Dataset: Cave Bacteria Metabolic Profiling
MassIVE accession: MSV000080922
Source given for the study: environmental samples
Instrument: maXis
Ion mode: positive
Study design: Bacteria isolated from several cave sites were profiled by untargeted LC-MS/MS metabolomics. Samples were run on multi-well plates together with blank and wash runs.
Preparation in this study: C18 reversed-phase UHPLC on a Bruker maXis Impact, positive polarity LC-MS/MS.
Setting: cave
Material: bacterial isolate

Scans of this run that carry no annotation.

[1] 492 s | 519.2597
<mz_values>113.106 123.052 137.133 154.098 175.120 178.986 184.998 200.220 251.046 252.046 278.117 292.992 293.142 295.095 305.254 307.106 308.108 321.241 327.232 351.249 363.171 364.174 381.162 402.186 420.236 423.215 517.371 519.261</mz_values>
<intensity_values>5 5 5 6 5 7 6 6 17 9 6 5 5 6 5 26 5 6 5 9 29 9 5 6 6 5 5 100</intensity_values>

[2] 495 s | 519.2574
<mz_values>97.100 137.145 147.113 158.963 181.091 191.107 194.125 208.093 211.144 212.028 251.042 252.053 252.148 275.165 277.140 305.245 307.109 308.118 309.111 332.860 351.242 363.174 364.169 365.164 372.177 392.011 419.228 519.257</mz_values>
<intensity_values>14 9 10 13 10 9 9 10 11 10 17 9 11 9 11 13 21 15 12 9 11 23 9 13 9 9 13 100</intensity_values>

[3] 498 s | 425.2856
<mz_values>95.086 125.082 125.987 130.157 133.071 137.072 139.004 169.081 185.061 192.028 211.138 228.889 229.121 253.111 266.142 267.110 277.223 281.115 291.239 309.233 317.201 355.200 357.996 373.321 381.111 387.369 419.987 425.286</mz_values>
<intensity_values>9 7 8 6 7 6 5 7 6 8 5 6 7 5 6 7 5 5 6 7 5 5 6 6 6 5 5 100</intensity_values>

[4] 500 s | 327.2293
<mz_values>81.073 109.104 111.081 113.046 135.118 138.136 138.999 144.093 148.083 149.026 155.087 155.139 156.141 162.055 171.129 187.070 187.968 191.178 203.020 204.158 228.892 233.031 251.208 283.167 283.195 308.290 325.269 327.227</mz_values>
<intensity_values>10 9 10 9 8 11 9 8 9 9 11 8 8 8 8 8 9 8 8 8 10 8 8 8 10 10 8 100</intensity_values>

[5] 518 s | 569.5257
<mz_values>82.945 85.102 90.978 99.062 101.041 103.061 113.076 123.109 135.046 135.085 147.079 208.104 221.219 261.140 285.302 293.173 295.283 317.245 331.304 352.055 354.162 475.322 490.008 549.423 551.523 552.516 553.534 569.529</mz_values>
<intensity_values>9 10 7 40 10 8 16 7 8 7 10 9 10 7 9 7 7 9 9 7 9 7 8 7 29 13 8 100</intensity_values>

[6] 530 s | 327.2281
<mz_values>107.087 109.106 119.080 121.105 123.127 130.053 135.115 141.147 169.098 191.181 205.138 207.122 213.123 217.112 219.897 225.133 251.239 256.258 258.132 283.127 283.208 284.179 287.236 297.243 325.165 325.211 325.306 327.227</mz_values>
<intensity_values>9 10 8 9 12 8 11 8 10 10 9 8 8 9 8 10 9 9 9 8 19 10 10 9 9 21 8 100</intensity_values>

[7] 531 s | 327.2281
<mz_values>95.085 99.080 107.083 109.097 119.085 120.078 121.100 126.961 129.005 143.123 153.069 161.130 167.082 171.808 174.098 214.129 231.168 235.046 239.145 240.136 243.105 245.885 251.185 262.929 269.108 308.898 325.208 327.228</mz_values>
<intensity_values>14 15 8 8 12 10 8 8 11 8 8 10 8 11 11 9 8 8 8 9 8 11 8 8 8 8 12 100</intensity_values>

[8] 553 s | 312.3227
<mz_values>91.058 92.060 98.989 102.090 104.052 109.103 114.094 116.106 124.108 141.064 143.094 148.066 149.067 157.104 170.134 171.001 183.121 195.114 197.132 201.127 225.166 228.141 239.178 252.141 254.247 256.261 310.308 312.326</mz_values>
<intensity_values>9 7 9 6 6 6 8 9 6 7 9 7 7 8 10 7 6 8 6 7 7 7 7 6 6 8 29 100</intensity_values>

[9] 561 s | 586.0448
<mz_values>100.068 100.090 211.048 212.100 214.952 223.974 230.123 242.145 245.942 255.221 266.252 275.942 285.947 305.229 311.966 313.212 331.226 373.964 397.392 455.997 475.990 477.998 493.999 558.014 559.019 560.060 583.558 586.046</mz_values>
<intensity_values>10 11 9 10 9 10 9 9 9 10 9 9 9 9 9 10 9 9 10 14 16 9 11 100 11 9 10 32</intensity_values>

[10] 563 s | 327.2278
<mz_values>88.076 97.100 98.103 100.072 102.094 111.125 122.102 123.112 145.124 153.127 175.151 181.130 192.110 195.175 210.113 215.191 216.198 227.112 231.171 245.886 256.256 282.228 283.318 285.289 296.106 325.210 325.246 327.228</mz_values>
<intensity_values>7 6 6 5 7 5 5 6 5 5 6 9 6 5 8 5 6 6 5 5 9 6 6 6 5 8 5 100</intensity_values>

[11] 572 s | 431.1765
<mz_values>60.076 105.074 107.082 109.064 109.102 119.087 149.023 153.103 175.151 177.084 189.177 190.124 191.103 195.070 197.157 199.001 216.125 260.090 269.107 273.146 303.235 318.927 374.110 385.360 387.334 416.147 429.281 431.176</mz_values>
<intensity_values>6 8 7 6 6 6 6 6 6 6 8 6 6 6 6 6 6 7 6 6 7 6 6 6 6 13 8 100</intensity_values>

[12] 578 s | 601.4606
<mz_values>104.017 137.133 160.032 180.869 186.089 189.932 196.859 209.132 219.111 233.125 269.108 281.111 281.154 284.802 290.009 295.125 302.821 311.207 319.225 321.236 328.241 329.961 335.188 366.987 415.169 558.013 599.353 601.462</mz_values>
<intensity_values>5 3 4 3 3 4 3 4 4 3 3 4 4 4 4 3 4 4 4 6 4 3 4 4 4 9 4 100</intensity_values>

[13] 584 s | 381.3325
<mz_values>83.085 95.089 98.983 100.112 105.068 109.104 117.067 123.110 131.086 137.135 139.109 184.042 213.167 215.176 215.263 219.108 223.110 227.190 241.073 268.173 275.996 292.070 325.181 338.373 339.229 343.228 379.219 381.334</mz_values>
<intensity_values>8 9 8 10 8 9 8 8 10 9 14 10 8 8 9 8 8 9 8 8 7 8 10 9 12 8 7 100</intensity_values>

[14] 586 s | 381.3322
<mz_values>95.084 109.102 111.112 123.081 123.120 125.091 129.050 163.150 197.141 207.136 214.255 220.215 223.861 231.177 233.036 242.795 247.162 254.246 261.184 263.190 279.175 283.154 296.305 338.339 340.350 343.187 379.189 381.331</mz_values>
<intensity_values>23 28 11 13 13 13 12 11 12 11 20 10 11 10 10 10 12 10 10 11 11 12 12 11 10 10 11 100</intensity_values>

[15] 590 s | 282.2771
<mz_values>91.056 93.074 95.087 105.072 107.086 109.099 111.079 127.073 131.086 142.083 145.103 149.024 149.152 150.024 153.073 156.098 159.115 167.083 175.080 187.037 196.795 198.097 202.137 212.097 224.162 225.157 240.206 265.228</mz_values>
<intensity_values>63 40 51 47 37 51 43 37 36 38 36 48 45 100 37 41 39 54 37 36 36 65 62 36 36 46 40 38</intensity_values>

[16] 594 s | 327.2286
<mz_values>93.072 97.102 98.985 119.082 121.071 123.078 129.070 139.111 150.024 153.004 161.079 171.095 211.110 227.154 229.232 235.165 237.050 253.171 256.267 257.267 265.249 282.082 284.192 284.288 285.275 325.211 325.345 327.227</mz_values>
<intensity_values>9 8 7 8 7 9 8 7 7 7 7 7 8 8 7 8 7 7 7 9 13 9 7 10 7 20 7 100</intensity_values>

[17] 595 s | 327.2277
<mz_values>65.883 98.985 106.063 107.048 110.107 141.066 150.058 152.145 155.064 158.151 212.120 224.156 239.105 239.135 255.142 255.208 256.262 268.133 268.182 269.186 283.205 283.924 284.291 295.156 309.197 310.230 325.214 327.227</mz_values>
<intensity_values>6 8 6 7 5 5 5 7 7 5 6 7 6 7 8 6 6 7 6 7 5 6 7 6 6 6 15 100</intensity_values>

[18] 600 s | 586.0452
<mz_values>137.133 146.000 149.137 187.145 190.906 206.979 226.035 233.127 257.226 265.951 267.119 283.285 288.987 326.202 331.954 371.973 374.958 393.973 417.188 420.353 426.127 455.982 475.997 496.006 558.015 560.016 583.289 586.044</mz_values>
<intensity_values>13 26 11 11 11 12 11 11 15 13 12 11 14 11 12 13 12 16 11 12 12 14 23 11 100 21 12 32</intensity_values>

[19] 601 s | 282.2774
<mz_values>83.052 94.033 105.064 107.090 109.099 119.080 121.103 123.122 127.077 128.086 134.094 134.112 145.063 149.024 155.091 171.116 173.132 187.110 189.121 199.107 200.113 201.121 209.130 211.116 214.133 215.149 238.171 265.105</mz_values>
<intensity_values>44 33 49 36 49 32 41 59 37 34 35 53 100 32 34 30 36 43 33 30 31 31 30 34 46 32 30 35</intensity_values>

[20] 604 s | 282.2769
<mz_values>85.062 89.059 93.070 94.072 97.064 113.059 117.089 133.096 134.093 143.084 147.081 148.076 149.026 159.078 160.115 160.941 163.115 170.107 175.155 183.078 196.126 199.141 201.127 209.136 223.125 225.124 239.177 268.218</mz_values>
<intensity_values>57 68 51 52 62 53 72 57 87 52 52 58 80 100 52 56 100 91 62 92 60 89 52 55 63 94 56 52</intensity_values>

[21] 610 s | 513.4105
<mz_values>143.859 168.923 174.135 183.100 228.204 228.231 247.116 249.054 257.156 280.179 282.159 283.254 286.849 287.102 326.835 330.171 342.216 343.265 347.217 371.207 383.244 417.985 469.313 469.378 470.335 471.795 511.390 513.409</mz_values>
<intensity_values>5 5 5 5 5 5 5 5 5 5 6 7 5 5 5 5 4 5 5 6 5 5 6 6 5 5 5 100</intensity_values>

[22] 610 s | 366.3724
<mz_values>79.056 85.091 93.068 112.118 118.994 121.105 124.117 128.113 136.120 138.056 141.090 151.149 153.128 161.135 183.184 184.165 184.184 195.059 199.153 199.962 212.210 287.236 323.151 325.213 327.229 328.229 349.319 366.373</mz_values>
<intensity_values>16 16 20 14 20 18 13 13 17 13 13 13 28 16 20 23 13 14 14 14 15 15 13 26 100 16 32 30</intensity_values>

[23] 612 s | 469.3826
<mz_values>78.103 99.056 124.088 133.064 154.971 165.039 168.007 180.981 213.234 215.151 221.178 246.148 258.087 258.151 261.188 262.040 269.078 269.228 273.183 298.337 312.123 323.005 329.207 345.179 387.208 446.924 466.533 469.386</mz_values>
<intensity_values>6 8 7 5 5 6 5 5 5 5 5 5 6 5 5 5 5 5 5 5 5 5 5 5 5 6 5 100</intensity_values>

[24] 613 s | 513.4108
<mz_values>101.073 113.059 123.116 135.083 145.099 157.024 163.112 165.095 169.104 177.029 190.903 199.071 205.155 210.110 246.124 283.265 319.279 327.137 336.801 373.805 408.788 444.785 447.874 469.325 469.400 473.288 475.308 513.409</mz_values>
<intensity_values>15 10 9 7 7 6 7 6 9 7 6 7 8 6 6 6 7 6 6 6 10 8 7 7 6 7 6 100</intensity_values>

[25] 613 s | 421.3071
<mz_values>113.057 146.983 149.024 174.090 177.021 179.180 187.116 199.021 216.184 221.053 243.064 243.930 251.043 253.146 263.267 267.961 309.181 309.275 311.188 330.156 336.210 343.209 352.966 365.245 366.246 367.262 401.421 421.307</mz_values>
<intensity_values>3 5 3 3 3 4 3 3 3 5 3 4 3 3 3 3 7 3 4 3 3 3 3 22 7 3 3 100</intensity_values>

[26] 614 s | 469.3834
<mz_values>123.050 125.096 128.915 135.117 139.111 141.114 154.086 157.972 177.063 183.065 187.151 190.900 207.096 219.105 243.235 245.146 267.129 267.217 289.153 327.228 335.385 375.131 378.183 403.878 406.423 466.523 467.540 469.384</mz_values>
<intensity_values>5 7 5 5 5 6 5 5 7 5 6 7 5 6 7 7 5 6 5 5 6 6 6 7 5 8 6 100</intensity_values>

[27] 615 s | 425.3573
<mz_values>109.098 114.101 121.047 123.118 141.017 149.127 155.073 172.108 175.120 180.992 182.989 185.840 190.903 201.169 204.095 237.074 257.063 295.232 306.217 307.122 313.164 315.115 360.109 381.154 382.156 423.322 423.362 425.357</mz_values>
<intensity_values>8 8 7 9 7 8 7 10 7 7 7 8 9 7 8 11 8 9 7 7 8 8 8 7 8 12 7 100</intensity_values>

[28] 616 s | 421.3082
<mz_values>135.124 137.005 146.983 149.026 149.135 169.117 173.139 185.009 192.191 208.030 210.996 225.115 233.082 236.983 269.206 278.836 305.244 309.180 321.138 365.247 373.171 375.255 386.114 389.378 403.247 419.309 419.347 421.305</mz_values>
<intensity_values>18 12 14 21 14 12 12 13 12 11 21 12 13 12 14 11 11 13 18 24 12 11 12 12 12 13 15 100</intensity_values>

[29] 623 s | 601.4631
<mz_values>125.082 168.038 169.104 184.887 197.124 207.105 218.009 221.149 226.968 266.168 267.077 267.104 277.189 294.075 320.246 324.854 325.213 327.231 329.202 333.034 376.237 413.260 433.164 455.156 514.224 530.336 580.542 601.460</mz_values>
<intensity_values>11 10 11 9 13 10 11 10 11 10 14 13 11 10 11 10 13 11 11 11 10 13 10 10 10 12 10 100</intensity_values>

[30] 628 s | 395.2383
<mz_values>97.084 106.077 119.080 134.098 135.098 147.081 150.990 157.019 161.056 189.122 193.065 193.123 209.149 211.147 226.056 233.128 234.082 251.138 257.070 281.116 288.214 291.181 322.251 323.254 336.234 349.229 351.907 393.314</mz_values>
<intensity_values>41 42 45 100 43 39 37 41 39 37 37 38 37 63 46 59 46 40 40 65 37 44 78 40 45 98 37 47</intensity_values>

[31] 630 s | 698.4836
<mz_values>119.085 173.153 185.136 185.886 190.905 195.095 209.141 211.149 214.146 234.222 321.233 351.240 359.172 363.163 363.213 365.223 369.257 373.237 375.964 395.221 425.127 427.166 473.163 500.052 550.468 578.925 658.395 698.486</mz_values>
<intensity_values>13 13 11 8 12 8 8 9 9 8 16 8 11 8 10 10 8 9 9 8 9 9 9 8 9 10 9 100</intensity_values>

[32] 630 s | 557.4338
<mz_values>87.057 108.052 117.106 121.097 133.083 137.021 145.104 162.904 179.135 205.084 211.097 233.128 238.076 288.150 293.213 299.149 327.224 341.107 343.221 355.282 387.220 391.211 422.255 440.318 511.456 537.151 555.420 557.439</mz_values>
<intensity_values>10 11 8 8 8 10 7 8 9 8 9 8 8 8 10 8 11 8 10 9 8 15 9 7 8 9 8 100</intensity_values>

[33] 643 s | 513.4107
<mz_values>84.046 124.093 154.089 155.082 161.090 222.846 232.182 256.264 257.265 267.094 274.272 283.264 286.096 288.193 301.146 301.219 304.970 305.185 314.178 327.218 336.809 343.129 344.212 352.791 469.379 470.382 511.402 513.411</mz_values>
<intensity_values>6 7 6 7 6 7 6 11 9 6 5 9 6 7 6 6 9 5 6 8 5 6 5 5 13 11 7 100</intensity_values>

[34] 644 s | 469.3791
<mz_values>63.883 132.096 157.018 160.997 181.053 181.943 182.149 183.035 185.021 187.018 211.159 237.105 253.114 268.196 273.246 281.128 285.171 287.177 298.256 301.136 334.142 337.263 340.192 341.169 453.339 466.542 467.383 469.384</mz_values>
<intensity_values>6 5 5 6 5 6 6 5 5 7 6 5 5 5 5 6 5 20 6 5 5 5 8 8 7 6 6 100</intensity_values>

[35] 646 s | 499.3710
<mz_values>85.114 138.129 157.034 169.117 171.121 189.008 195.143 212.127 221.140 233.128 240.065 258.085 271.161 273.180 274.179 275.178 288.910 311.976 356.816 364.092 365.231 371.139 371.206 372.177 383.813 398.246 455.415 499.365</mz_values>
<intensity_values>7 8 7 8 8 7 7 7 8 8 7 9 8 100 13 7 7 7 7 8 7 7 8 8 7 10 7 22</intensity_values>

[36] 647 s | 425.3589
<mz_values>116.981 140.994 141.029 152.998 155.001 155.035 165.042 167.038 173.012 174.017 174.993 177.005 179.007 184.985 185.011 189.002 191.014 195.072 199.021 200.992 207.094 213.044 233.084 269.105 274.088 303.154 343.197 425.359</mz_values>
<intensity_values>14 13 9 14 8 9 8 10 23 9 20 8 11 10 23 11 8 11 15 14 10 19 9 11 11 8 14 100</intensity_values>

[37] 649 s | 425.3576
<mz_values>98.962 102.071 117.960 126.969 138.983 140.984 144.995 146.982 154.027 161.032 167.040 169.060 170.970 170.999 173.014 174.988 176.981 180.963 183.049 185.011 189.005 199.023 213.041 215.066 238.973 333.144 341.166 425.357</mz_values>
<intensity_values>19 11 14 18 11 17 11 11 11 10 20 14 10 16 21 23 14 12 13 18 18 16 14 10 11 11 10 100</intensity_values>

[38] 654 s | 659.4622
<mz_values>155.072 161.080 164.009 170.153 194.959 211.145 226.116 233.131 241.160 287.183 291.236 300.126 323.179 343.220 351.162 419.250 420.254 421.235 429.162 434.241 491.289 495.230 495.269 517.407 522.441 582.686 615.273 659.463</mz_values>
<intensity_values>4 5 3 4 4 9 4 5 4 4 4 5 4 4 4 11 5 4 4 4 5 4 4 4 4 3 4 100</intensity_values>

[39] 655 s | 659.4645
<mz_values>109.106 133.090 147.078 164.011 165.098 175.125 190.895 211.146 222.980 229.052 235.081 237.008 283.132 347.217 373.233 374.232 378.318 390.097 419.255 422.709 427.286 455.161 458.271 476.816 492.353 583.376 609.037 659.464</mz_values>
<intensity_values>3 4 3 6 3 3 3 5 3 3 3 3 3 3 3 3 3 3 5 3 3 3 4 3 3 4 3 100</intensity_values>

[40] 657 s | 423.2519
<mz_values>116.985 126.968 141.020 153.021 154.990 156.980 158.994 167.034 170.994 172.990 173.010 174.988 176.987 185.011 187.025 189.006 190.998 191.022 203.019 213.044 217.095 229.072 257.099 331.256 341.201 343.188 359.210 421.232</mz_values>
<intensity_values>59 37 36 36 31 31 83 29 93 44 68 52 32 100 58 66 49 37 35 36 33 36 31 33 67 52 30 37</intensity_values>

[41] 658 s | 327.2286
<mz_values>58.923 76.932 115.964 118.981 126.977 128.963 192.874 194.871 202.870 210.889 212.879 215.891 216.890 217.884 220.868 228.896 230.866 233.901 234.897 235.893 238.878 240.878 243.885 245.878 261.898 263.887 325.216 327.229</mz_values>
<intensity_values>6 7 17 7 12 9 11 14 6 11 8 20 14 11 12 7 10 26 8 12 9 8 17 10 11 8 13 100</intensity_values>

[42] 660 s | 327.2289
<mz_values>103.039 117.959 128.964 192.872 210.886 212.881 215.888 216.885 217.888 220.869 222.868 228.892 229.897 230.868 231.900 232.858 233.900 235.895 238.879 243.881 245.881 251.907 252.914 256.890 261.899 263.889 325.210 327.228</mz_values>
<intensity_values>8 7 8 10 12 8 19 8 12 23 13 16 8 13 8 8 32 18 7 12 9 11 7 19 12 8 20 100</intensity_values>

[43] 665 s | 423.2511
<mz_values>116.974 139.999 146.981 152.993 154.993 158.998 167.036 170.993 173.012 174.991 182.994 184.989 185.010 185.047 186.980 187.008 187.027 189.004 190.009 191.000 195.069 198.998 201.040 235.099 257.080 359.205 361.209 421.223</mz_values>
<intensity_values>55 65 86 49 39 46 60 86 95 92 35 100 90 45 54 39 44 87 36 36 44 80 36 39 43 41 42 49</intensity_values>

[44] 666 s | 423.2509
<mz_values>98.970 124.991 139.002 146.981 153.020 155.001 156.977 157.018 158.995 160.990 167.013 167.037 169.005 170.996 173.011 173.049 174.989 176.992 181.050 185.011 187.006 187.024 189.006 195.066 199.025 200.992 341.195 359.209</mz_values>
<intensity_values>26 26 22 38 34 23 26 23 50 31 24 41 24 100 40 30 37 26 41 44 27 26 30 35 41 26 29 37</intensity_values>

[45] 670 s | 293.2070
<mz_values>105.068 115.964 116.887 116.971 117.959 118.961 119.955 126.966 133.974 144.086 148.011 149.026 150.105 151.120 163.115 166.139 167.992 168.996 178.102 193.044 211.947 213.941 228.072 229.954 234.070 248.080 278.125 291.124</mz_values>
<intensity_values>9 100 8 13 82 9 20 9 11 6 7 7 8 7 7 10 9 7 6 8 19 9 8 12 8 7 8 7</intensity_values>

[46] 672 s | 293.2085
<mz_values>76.932 115.964 116.972 117.960 119.956 125.025 125.953 133.975 135.972 136.090 139.067 145.018 148.088 163.143 164.076 167.158 175.104 211.946 213.939 221.158 225.128 229.958 239.139 244.885 247.966 249.152 277.120 291.282</mz_values>
<intensity_values>8 100 9 65 23 10 7 19 7 7 7 7 9 8 7 10 9 25 8 8 7 18 7 11 10 8 7 12</intensity_values>

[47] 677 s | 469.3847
<mz_values>110.105 143.000 146.913 156.999 157.031 159.007 162.990 168.980 174.991 185.011 187.004 195.067 201.024 205.024 205.056 207.139 210.999 213.046 213.987 225.083 227.057 231.087 287.166 302.182 304.169 341.180 466.533 469.385</mz_values>
<intensity_values>10 12 7 9 8 9 8 10 14 12 8 11 8 9 8 7 8 10 9 8 11 8 12 8 9 34 11 100</intensity_values>

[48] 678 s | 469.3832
<mz_values>124.084 133.001 138.052 155.004 177.002 185.007 187.004 189.008 190.997 201.000 201.021 203.023 207.068 209.081 211.089 213.038 216.033 240.969 245.896 279.903 313.217 337.165 339.181 378.064 421.259 448.300 466.530 469.385</mz_values>
<intensity_values>6 7 6 9 13 6 8 8 6 7 8 10 6 7 6 9 6 7 8 7 6 9 8 8 9 7 9 100</intensity_values>

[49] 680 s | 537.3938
<mz_values>153.069 174.056 186.052 205.019 207.145 233.077 236.971 240.013 251.145 252.150 266.247 280.955 282.286 283.276 301.207 304.724 317.039 331.140 337.807 340.113 353.247 372.201 385.065 403.180 408.791 426.799 535.327 537.397</mz_values>
<intensity_values>6 6 6 6 6 6 6 8 6 6 6 6 6 10 6 6 7 7 6 6 6 6 6 8 8 7 31 100</intensity_values>

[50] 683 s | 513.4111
<mz_values>137.133 165.927 172.007 190.983 209.043 213.051 223.093 233.080 256.261 271.049 283.266 284.131 289.793 309.171 311.292 322.124 345.172 355.256 379.190 383.292 399.122 431.252 444.169 448.342 462.331 472.299 482.169 513.413</mz_values>
<intensity_values>7 7 7 7 8 9 10 8 27 7 13 7 8 7 7 7 8 7 7 7 8 7 7 9 7 7 7 100</intensity_values>

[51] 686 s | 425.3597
<mz_values>116.977 141.001 143.000 158.994 167.034 169.033 170.996 172.985 173.010 173.043 174.991 181.049 185.010 187.009 189.001 191.038 195.068 198.010 199.002 199.021 203.019 215.062 257.099 259.127 279.033 339.194 343.188 425.359</mz_values>
<intensity_values>12 11 18 26 20 22 31 15 12 13 17 13 24 13 36 11 26 12 24 14 20 14 12 16 11 11 15 100</intensity_values>
